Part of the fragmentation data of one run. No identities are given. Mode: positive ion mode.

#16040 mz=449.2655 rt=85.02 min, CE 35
(338.3812 999); (337.3787 855); (432.2379 518); (431.1870 454); (168.9804 123)
(264.2831 51); (391.4157 51); (405.4545 47); (301.3670 40); (297.2292 37)
(187.0338 35); (433.2448 33); (170.0827 32); (361.3293 29)

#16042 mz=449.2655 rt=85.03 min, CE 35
(337.3711 999); (431.2205 382); (168.9892 69); (430.4681 66); (263.2073 47)
(245.2430 33)

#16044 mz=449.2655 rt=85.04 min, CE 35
(338.3304 999); (432.2904 637); (337.2490 404); (431.2872 210); (169.0223 159)
(441.4648 67); (391.4507 57); (406.3986 51); (246.1079 47); (266.8132 40)
(373.3326 40); (170.1063 35); (405.1775 33); (433.0293 33)

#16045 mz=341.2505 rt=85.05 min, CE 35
(323.2152 999); (247.1976 82); (135.0929 67); (121.1054 47); (231.1946 44)
(245.2589 41); (305.3004 34); (149.1057 33); (243.1462 28); (172.9705 27)
(299.3372 23); (217.1856 22); (259.1985 20)

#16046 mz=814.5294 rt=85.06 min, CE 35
(796.5503 999); (551.5041 290); (505.2215 245); (531.5527 243); (501.3405 233)
(753.5732 217); (523.2781 203); (518.1486 167); (358.9487 151); (539.0316 150)
(740.7543 145); (563.4681 135); (684.4460 133); (533.4135 133)

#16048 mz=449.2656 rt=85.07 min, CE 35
(337.3524 999); (431.2206 383); (168.9789 71); (263.2526 54); (245.2700 53)
(413.0503 30); (186.9085 23)

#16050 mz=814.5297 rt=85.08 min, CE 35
(796.4888 999); (505.4288 860); (551.5792 688); (698.3572 576); (587.8558 493)
(473.9852 478); (703.5423 440); (477.2906 413); (472.3306 357); (752.5347 344)
(706.8146 328); (795.5967 326); (609.4118 325); (710.7223 320)

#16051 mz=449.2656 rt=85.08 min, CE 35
(337.3219 999); (432.2999 800); (431.2822 480); (169.0270 204); (267.0319 93)
(269.0445 70); (186.9414 61); (264.1559 54); (277.1724 52); (246.1873 50)
(433.2318 49); (389.1177 48); (245.2707 47); (414.8477 42)

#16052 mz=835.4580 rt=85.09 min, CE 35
(789.7081 999); (816.8409 985); (585.3799 787); (817.8670 537); (635.3682 534)
(703.7991 450); (805.0861 448); (826.9993 441); (617.5827 390); (811.5682 381)
(573.5169 341); (331.8132 290); (790.8787 278); (809.9054 278)

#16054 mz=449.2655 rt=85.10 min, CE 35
(337.2982 999); (431.2116 428); (169.0137 100); (245.1491 65); (263.2728 64)
(187.1134 42); (413.3183 24)

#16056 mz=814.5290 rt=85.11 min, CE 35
(796.3052 999); (652.4749 532); (566.0975 476); (701.8226 355); (781.7536 283)
(494.3817 250); (493.5045 246); (671.8844 237); (546.2928 236); (369.2233 227)
(768.6523 222); (714.3571 221); (491.4249 217); (682.3827 208)

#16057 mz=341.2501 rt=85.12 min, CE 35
(323.2851 999); (247.2273 84); (135.0911 73); (231.2133 54); (121.0453 52)
(305.2538 44); (149.1074 44); (245.2121 39); (243.1132 34); (299.3173 29)
(295.1714 25); (259.2352 24); (187.0659 22)

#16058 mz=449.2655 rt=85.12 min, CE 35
(338.3423 999); (337.2805 928); (432.2755 885); (431.1396 492); (169.0485 191)
(391.3775 165); (263.2029 123); (433.3784 120); (264.3241 102); (409.1668 98)
(441.0709 83); (267.1091 80); (319.0325 65); (403.3871 65)

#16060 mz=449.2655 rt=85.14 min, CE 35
(337.2981 999); (431.2818 370); (263.2900 71); (169.0216 69); (430.4125 65)
(245.2583 43)

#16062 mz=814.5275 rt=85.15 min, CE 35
(796.3688 999); (768.5469 564); (484.3218 468); (758.3679 461); (710.2245 420)
(685.5364 409); (551.5251 396); (791.3913 370); (642.3692 349); (534.4309 298)
(332.0246 281); (633.1497 276); (614.2756 269); (483.3638 265)

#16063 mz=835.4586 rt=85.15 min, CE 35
(817.5677 999); (816.6596 525); (635.1794 430); (800.9450 424); (791.5533 399)
(507.3618 312); (741.9102 284); (489.3211 247); (347.0574 228); (563.6041 205)
(807.7907 201); (636.2950 175); (557.2237 168); (818.4399 150)

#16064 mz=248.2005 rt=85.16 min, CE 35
(122.0031 999); (104.9994 447)

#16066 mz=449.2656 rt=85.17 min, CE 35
(337.3808 999); (431.1441 373); (430.4907 83); (169.0645 68); (263.1976 56)

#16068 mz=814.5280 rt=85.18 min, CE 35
(796.5464 999); (523.4917 424); (570.5806 273); (338.2353 266); (601.1869 243)
(569.2480 242); (688.6644 228); (557.4748 227); (504.2609 220); (520.6485 211)
(572.3926 211); (648.8841 209); (459.3710 206); (723.3664 206)

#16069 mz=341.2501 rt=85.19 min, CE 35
(323.3035 999); (247.2745 116); (135.1315 86); (121.0495 80); (245.2343 48)
(231.1599 43); (243.1223 35); (305.3754 34); (299.3153 34); (109.1106 32)
(149.1547 27); (281.2658 25); (161.0734 24); (187.1216 24)

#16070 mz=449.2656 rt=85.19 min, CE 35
(338.4047 999); (432.1599 695); (337.3951 465); (431.1128 420); (169.0425 197)
(432.8936 87); (392.1497 75); (413.3362 70); (391.2842 69); (405.0024 44)
(426.9647 40); (318.2835 39); (375.3985 36); (393.4187 36)

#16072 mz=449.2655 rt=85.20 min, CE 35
(337.3038 999); (431.2247 370); (168.9404 90); (263.3227 50); (245.1557 46)
(413.3239 23); (187.0791 22)

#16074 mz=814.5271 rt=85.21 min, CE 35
(796.6976 999); (570.6403 646); (459.3480 502); (371.6614 502); (523.7550 368)
(649.3168 323); (740.5182 307); (805.2979 290); (659.4241 273); (559.5238 265)
(724.4477 264); (782.7932 263); (435.1467 259); (561.2022 259)

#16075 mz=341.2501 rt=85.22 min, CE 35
(323.2587 999); (247.2507 81); (135.0060 69); (231.1914 50); (121.0223 50)
(243.2518 36); (299.2500 36); (305.1622 30); (149.1361 30); (245.1803 24)

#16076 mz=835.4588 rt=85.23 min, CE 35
(817.5015 999); (585.4763 679); (816.4068 357); (567.3749 323); (791.4950 261)
(694.7773 261); (634.8757 258); (672.4692 239); (751.6143 228); (725.8941 214)
(652.8644 209); (826.8742 209); (799.2386 194); (627.8388 190)

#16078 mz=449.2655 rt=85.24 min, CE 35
(337.2844 999); (431.2136 394); (169.0173 79); (263.2003 58); (245.2034 49)

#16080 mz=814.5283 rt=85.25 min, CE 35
(796.3012 999); (650.1039 611); (505.4150 564); (491.2713 470); (777.8084 344)
(478.1686 339); (523.5762 269); (738.2266 259); (755.4270 259); (533.7196 253)
(748.1164 230); (736.6940 229); (688.6094 225); (784.2696 225)

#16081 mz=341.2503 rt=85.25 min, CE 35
(323.2360 999); (247.2672 87); (135.0538 68); (121.0443 52); (231.2111 46)
(243.1664 37); (305.2570 34); (149.1269 30); (245.1309 30); (187.0932 25)
(109.0525 23); (106.9898 22)

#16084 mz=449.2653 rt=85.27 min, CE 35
(337.3911 999); (431.3394 352); (168.9735 68); (263.2765 57); (245.2608 41)
(186.9778 28)

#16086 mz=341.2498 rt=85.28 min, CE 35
(323.2433 999); (247.2747 83); (135.0503 67); (121.0571 60); (231.0860 47)
(305.2245 42); (299.1111 39); (149.1538 39); (245.1905 31); (243.2674 28)

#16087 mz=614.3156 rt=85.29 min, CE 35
(595.4998 999); (596.4914 532); (581.7025 149); (483.3836 145); (579.4345 141)
(582.5648 123); (425.4340 117); (597.4639 115); (583.5453 102); (553.2247 93)
(551.4506 93); (573.1315 91); (331.1983 86); (333.0329 85)

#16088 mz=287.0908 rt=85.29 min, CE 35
(203.0271 999); (202.0090 66); (200.9888 45); (214.9851 31); (269.2756 23)

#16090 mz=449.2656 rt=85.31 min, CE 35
(337.2539 999); (431.0717 538); (169.0364 119); (263.2000 68); (245.2316 58)
(413.1608 27); (391.2959 21); (187.0011 20)

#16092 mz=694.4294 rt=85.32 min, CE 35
(553.3568 999); (337.3033 534); (535.4985 200); (663.1690 116); (239.2747 107)
(517.4594 101); (477.3531 99); (676.5792 95); (465.4778 95); (675.5728 94)
(273.1307 67); (447.5240 61); (353.1091 60); (263.3115 55)

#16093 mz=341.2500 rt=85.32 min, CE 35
(323.2193 999); (135.0718 74); (231.2131 68); (120.9992 67); (149.0861 41)
(245.2515 37); (305.1823 35); (299.2423 30); (243.2234 27); (157.0096 25)
(107.0896 24); (186.9765 23); (109.0493 22); (313.3475 21)

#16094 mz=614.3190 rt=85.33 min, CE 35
(595.5613 999); (596.3762 694); (569.1802 315); (553.3238 219); (435.3740 195)
(597.3644 171); (577.6055 146); (339.2927 142); (413.1735 122); (499.3926 119)
(377.2357 114); (465.4899 112); (585.5145 108); (497.2309 107)

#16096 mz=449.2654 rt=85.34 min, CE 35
(337.3680 999); (431.1961 417); (168.9542 86); (263.3315 63); (245.3057 58)
(187.1033 31); (413.2978 24)

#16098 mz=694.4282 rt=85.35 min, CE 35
(553.4728 999); (337.3552 427); (535.4855 265); (517.4969 211); (477.4123 123)
(676.5607 116); (663.5359 106); (239.0011 98); (255.1852 92); (465.4589 79)
(273.2110 76); (257.1655 73); (675.7504 60); (447.4328 58)

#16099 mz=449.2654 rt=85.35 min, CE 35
(338.4127 999); (337.2896 646); (432.2831 571); (431.3595 450); (168.9766 97)
(440.8603 77); (186.9911 62); (433.3183 48); (414.3286 46); (291.1927 42)
(350.4328 38); (413.0506 38); (391.3227 37); (392.3078 35)

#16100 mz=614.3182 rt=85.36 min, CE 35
(595.5682 999); (553.5215 295); (596.6454 217); (568.0839 212); (554.6228 155)
(582.7809 133); (570.4926 133); (581.7448 128); (354.0500 127); (597.4344 121)
(605.9788 104); (341.3069 96); (483.5569 92); (481.6684 85)

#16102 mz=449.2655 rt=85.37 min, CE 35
(337.2971 999); (431.2078 475); (168.9966 78); (263.2190 49)

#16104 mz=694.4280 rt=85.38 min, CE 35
(553.5425 999); (337.3172 488); (535.5818 293); (477.4225 277); (517.5172 215)
(465.3090 168); (552.8933 112); (663.2149 102); (255.1885 88); (273.2408 87)
(519.3686 76); (199.0177 74); (595.6733 73); (257.2124 54)

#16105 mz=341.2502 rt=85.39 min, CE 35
(323.2793 999); (247.2916 79); (135.1260 75); (121.0097 53); (231.1826 52)
(149.1242 31); (305.2334 30); (299.2474 30); (245.1915 28); (243.1795 28)
(173.0958 23); (109.1435 21)

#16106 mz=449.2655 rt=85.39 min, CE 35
(338.3088 999); (432.2027 591); (431.1875 546); (337.3573 406); (433.0693 125)
(391.3859 77); (169.1116 74); (389.3207 68); (264.0170 60); (262.8566 46)
(414.4184 38); (392.4467 37); (201.0985 35); (246.2551 32)

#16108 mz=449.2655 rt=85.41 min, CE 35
(337.2970 999); (431.2723 303); (263.2853 62); (245.2136 59); (168.9574 52)

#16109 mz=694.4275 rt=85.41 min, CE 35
(553.4556 999); (337.4018 466); (535.3910 364); (477.3205 265); (517.5059 151)
(465.4108 147); (273.1889 114); (663.3840 112); (255.2490 81); (239.2253 69)
(447.5052 65); (353.2894 62); (676.5494 59); (257.2088 56)

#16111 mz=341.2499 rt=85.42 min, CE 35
(323.2295 999); (247.2799 83); (135.0692 77); (231.0573 52); (305.2075 50)
(120.9838 46); (243.2498 40); (149.1230 39); (109.0636 37); (245.2615 30)
(299.2440 25); (205.0860 25); (187.0432 23); (173.1193 22)

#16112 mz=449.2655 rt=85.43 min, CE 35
(338.3498 999); (432.2316 553); (337.3134 395); (431.3134 292); (169.0015 64)
(245.2323 59); (422.3532 53); (433.1546 44); (408.7577 42); (339.0847 39)
(376.3097 39); (263.1289 37); (389.3424 37); (391.1273 35)

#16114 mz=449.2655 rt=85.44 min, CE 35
(337.3839 999); (431.2574 313); (430.6537 123); (169.0081 73); (245.2402 33)
(187.0953 22)

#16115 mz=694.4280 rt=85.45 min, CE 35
(553.4252 999); (337.2689 446); (535.4886 243); (517.5260 219); (477.4279 204)
(465.3399 126); (273.2305 84); (239.2034 73); (447.4209 70); (255.2181 62)
(676.2012 60); (263.2612 56); (519.5695 50); (663.4949 50)

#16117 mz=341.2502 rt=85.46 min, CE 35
(323.2042 999); (247.3096 83); (135.0601 74); (231.1885 68); (121.0819 51)
(305.2242 35); (173.0555 32); (149.1073 31); (245.1989 28); (109.0495 27)
(243.1308 26); (313.0330 23); (169.1209 23); (299.3296 23)

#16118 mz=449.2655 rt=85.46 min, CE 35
(338.3184 999); (432.1460 700); (337.2899 435); (431.2431 412); (391.3506 83)
(390.1747 72); (404.7876 69); (169.0594 64); (441.3566 55); (245.2046 47)
(373.2845 46); (413.3160 44); (375.2418 39); (246.2076 35)

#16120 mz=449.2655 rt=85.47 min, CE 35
(337.2912 999); (431.2844 450); (168.9536 75); (430.4919 71); (245.2918 48)
(263.2657 38); (389.4165 23)

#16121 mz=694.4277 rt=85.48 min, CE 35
(553.4541 999); (337.3904 391); (535.5379 203); (477.5145 179); (465.4597 149)
(517.5326 121); (273.1251 92); (239.0639 85); (663.4128 79); (255.1233 74)
(519.4913 63); (447.3560 55); (676.4645 54); (675.4768 47)

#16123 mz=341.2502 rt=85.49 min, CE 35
(323.2389 999); (247.2905 72); (135.0106 66); (231.1750 60); (121.0914 54)
(245.2648 38); (305.3408 34); (243.1928 30); (299.3004 29); (149.1575 25)
(109.0948 25); (157.1111 21)

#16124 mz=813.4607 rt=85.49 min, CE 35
(795.4445 999); (751.6625 226); (679.3412 207); (534.5577 206); (519.3633 192)
(715.6122 158); (656.5692 152); (477.3367 150); (682.5617 139); (740.4020 138)
(762.1202 130); (641.5448 117); (766.8791 115); (433.2183 114)

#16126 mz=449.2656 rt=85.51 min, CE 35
(337.3331 999); (431.1865 388); (430.5065 99); (168.9824 98); (245.3072 52)
(187.0746 21)

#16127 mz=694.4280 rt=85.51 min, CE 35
(553.4417 999); (337.2892 622); (535.4157 254); (477.4109 222); (517.4816 195)
(465.4046 136); (273.2725 105); (676.0002 93); (255.1951 83); (663.5950 56)
(239.1563 53); (203.1558 47); (215.0543 44); (519.5367 41)

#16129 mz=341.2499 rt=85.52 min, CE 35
(323.2705 999); (135.1127 75); (231.0881 62); (305.2616 52); (121.1223 44)
(149.1338 40); (299.2562 39); (245.2035 30); (109.0643 28); (173.0623 28)
(295.2687 23); (313.2368 21); (133.0168 20)

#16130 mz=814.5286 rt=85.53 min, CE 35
(796.3070 999); (588.7964 498); (759.9987 360); (673.7169 354); (477.2672 332)
(507.3825 302); (778.5825 221); (523.3832 219); (770.3698 213); (742.6703 211)
(479.7134 186); (791.5283 174); (651.5837 173); (659.3769 172)

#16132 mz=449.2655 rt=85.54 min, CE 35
(337.2920 999); (431.0832 413); (168.9665 65); (263.2660 57); (245.2312 40)

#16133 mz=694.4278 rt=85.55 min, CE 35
(553.5823 999); (337.2622 700); (535.3943 319); (477.4434 281); (517.5079 265)
(552.9674 250); (465.4507 169); (273.1888 153); (663.5798 145); (676.0408 143)
(255.2298 127); (447.4424 102); (239.2337 79); (640.7308 72)

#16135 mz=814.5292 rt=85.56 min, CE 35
(796.2856 999); (505.4167 526); (796.9437 472); (551.6589 468); (647.6058 319)
(769.9484 299); (535.6010 272); (477.2188 226); (652.5131 224); (724.2477 198)
(482.3459 185); (666.6656 172); (549.4683 165); (461.5134 164)

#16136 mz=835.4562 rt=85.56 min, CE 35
(816.6090 999); (817.6240 778); (635.4000 747); (585.3083 519); (492.8472 427)
(790.7716 416); (799.2567 414); (687.2690 387); (660.5641 360); (507.1016 354)
(497.5123 350); (668.4780 343); (499.5848 342); (504.1620 340)

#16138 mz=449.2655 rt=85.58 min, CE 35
(337.2860 999); (431.3025 476); (430.4286 83); (169.0259 76); (245.2117 40)
(440.4221 33); (413.3564 30); (391.3681 24); (319.3684 20)

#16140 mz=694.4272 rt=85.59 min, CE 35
(553.5413 999); (337.2938 412); (535.4545 258); (465.3898 208); (477.5024 205)
(517.5223 150); (663.4645 124); (447.3763 118); (273.1977 103); (255.1879 89)
(257.2390 84); (552.8916 80); (675.5753 75); (647.9139 60)

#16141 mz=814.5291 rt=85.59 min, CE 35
(796.5598 999); (505.3473 930); (507.4115 447); (768.6928 385); (794.2070 366)
(523.3419 350); (551.5658 312); (596.4862 273); (646.5925 271); (777.7668 267)
(795.1070 266); (652.2348 261); (533.5155 250); (375.2013 244)

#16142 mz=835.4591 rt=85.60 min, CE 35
(817.5043 999); (816.7283 519); (585.2744 477); (790.3373 357); (556.4684 327)
(493.3903 302); (507.3625 290); (700.4761 268); (755.8336 208); (557.3502 207)
(549.6748 202); (821.1641 184); (748.5833 182); (791.8560 182)

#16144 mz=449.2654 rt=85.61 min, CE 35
(337.2960 999); (431.2416 459); (430.3628 79); (169.0602 61); (245.2159 53)
(263.2737 38)

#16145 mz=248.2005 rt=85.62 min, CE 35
(121.9898 999); (105.0022 458)

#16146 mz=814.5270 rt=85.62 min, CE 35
(505.4003 999); (560.1517 890); (551.6517 868); (534.6384 693); (629.6647 659)
(796.7354 636); (797.7892 611); (714.7953 609); (795.7696 555); (778.5909 546)
(475.3266 527); (646.6373 454); (624.2012 426); (757.1586 363)

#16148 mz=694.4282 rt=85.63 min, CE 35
(553.5834 999); (337.3187 560); (535.4254 350); (477.4128 314); (517.4817 220)
(676.3367 176); (552.9074 164); (465.4394 161); (663.3734 145); (273.1703 137)
(519.4920 93); (675.6729 80); (263.2163 66); (255.0929 54)

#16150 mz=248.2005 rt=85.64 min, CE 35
(122.0461 999); (104.9481 468)

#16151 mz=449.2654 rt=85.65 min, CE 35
(337.2916 999); (431.1201 538); (169.0119 91); (245.2212 41); (413.4342 31)
(186.8955 25); (391.2885 20)

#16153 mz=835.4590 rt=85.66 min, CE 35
(817.5569 999); (507.1877 866); (585.4932 607); (660.6277 591); (635.2853 512)
(816.7148 466); (663.0389 401); (661.5042 358); (760.6650 334); (696.8235 329)
(394.3842 328); (801.0124 325); (498.5400 324); (789.3039 310)

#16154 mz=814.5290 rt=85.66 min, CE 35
(505.4582 999); (729.4757 712); (523.3726 563); (795.9368 545); (477.4070 461)
(778.0602 446); (796.7383 397); (743.5542 375); (615.9660 354); (622.1842 343)
(792.4143 335); (551.3708 332); (531.4119 306); (713.2044 288)

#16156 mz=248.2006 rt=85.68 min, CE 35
(122.0161 999); (104.9802 499)

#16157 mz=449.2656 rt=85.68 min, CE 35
(337.3909 999); (431.0574 452); (169.0455 65); (263.2334 60); (245.1594 42)
(432.2606 28); (413.2186 21)

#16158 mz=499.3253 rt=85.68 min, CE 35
(337.2536 999); (481.2873 477); (445.4581 275); (463.4938 269); (371.3790 209)
(353.2512 184); (245.2921 123); (389.3188 91); (335.3481 85); (201.0752 69)
(329.3047 67); (305.3227 61); (427.4264 57); (319.2456 56)

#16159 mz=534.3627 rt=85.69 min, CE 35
(499.2855 999); (516.5015 589); (355.2692 403); (473.3027 239); (515.5305 205)
(337.3922 177); (245.1843 124); (511.2995 80); (384.2012 71); (440.4075 68)
(517.1981 67); (489.1934 60); (434.4669 51); (423.4481 49)

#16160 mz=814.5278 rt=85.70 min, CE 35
(796.4320 999); (505.4307 671); (778.7443 293); (370.8799 237); (754.5982 193)
(613.8235 184); (643.7651 179); (745.6883 177); (782.5456 177); (598.5360 177)
(736.5313 174); (448.8958 171); (437.0419 167); (357.1992 162)

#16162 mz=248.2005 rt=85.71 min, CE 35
(121.9984 999); (104.9890 516)

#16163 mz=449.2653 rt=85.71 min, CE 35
(431.3253 999); (430.6811 365); (336.8177 220); (169.0781 178); (263.1379 154)
(245.2879 71); (440.4082 71); (391.2997 65); (323.1473 53); (413.1452 46)
(319.3547 42); (368.3663 33); (278.2827 31); (307.3058 30)

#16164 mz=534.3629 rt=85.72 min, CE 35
(499.3513 999); (516.4676 495); (355.1082 402); (473.4619 177); (515.6207 144)
(337.4178 131); (498.1420 116); (503.7883 80); (391.4115 68); (359.3275 62)
(245.2876 57); (309.2168 55); (466.8256 53); (517.5956 52)

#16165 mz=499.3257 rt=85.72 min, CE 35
(337.3117 999); (481.3602 478); (445.3413 313); (463.3356 257); (371.3519 221)
(263.2411 145); (353.3579 142); (389.3769 133); (407.3188 120); (245.2964 108)
(335.3133 82); (480.6914 73); (427.4445 70); (329.4103 65)

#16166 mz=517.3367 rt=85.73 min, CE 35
(405.4299 999); (499.4742 947); (331.4016 293); (481.3382 101); (387.4340 88)
(289.2763 79); (407.2914 66); (443.4073 61); (498.5494 53); (361.3395 50)
(271.3380 49); (369.2253 47); (383.3693 43); (403.6516 42)

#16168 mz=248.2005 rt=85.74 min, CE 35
(121.9944 999); (104.9503 454)

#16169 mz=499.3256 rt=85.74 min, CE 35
(337.3068 999); (481.2875 530); (445.4825 355); (463.3068 256); (371.3038 213)
(353.3543 172); (263.3008 144); (389.3754 91); (407.4420 84); (335.3839 72)
(379.3278 72); (343.3345 69); (261.2111 66); (329.3844 65)

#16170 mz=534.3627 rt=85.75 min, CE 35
(516.4409 999); (499.5569 956); (355.1166 858); (498.8676 503); (473.3687 319)
(337.3415 300); (517.3813 269); (515.7369 161); (463.3671 93); (175.1877 93)
(512.5449 89); (406.7773 85); (503.3533 74); (306.2501 72)

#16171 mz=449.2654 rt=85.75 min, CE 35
(337.2731 999); (431.1643 619); (168.9927 84); (263.3263 72); (389.4436 40)
(351.4047 37); (391.3846 31); (245.0574 23); (368.2718 23); (310.2870 22)
(287.2059 21); (413.3356 21)

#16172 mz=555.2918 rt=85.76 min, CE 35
(537.5522 999); (536.4984 283); (519.4582 104); (295.2886 102); (423.3941 99)
(442.4755 93); (523.5290 88); (291.2700 86); (421.4460 85); (349.1382 84)
(507.5086 82); (239.1868 78); (227.1536 78); (509.4707 75)

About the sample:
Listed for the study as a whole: Petroselinum crispum, blank sample
Acquired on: LTQ-FT (Thermo Fisher Scientific)
Sample: organism: Petroselinum crispum; cultivar: Paramount; treatment: cultivation shelf grown, 34S labeled; tissue: shoot
Study: LC-MS analysis of parsley
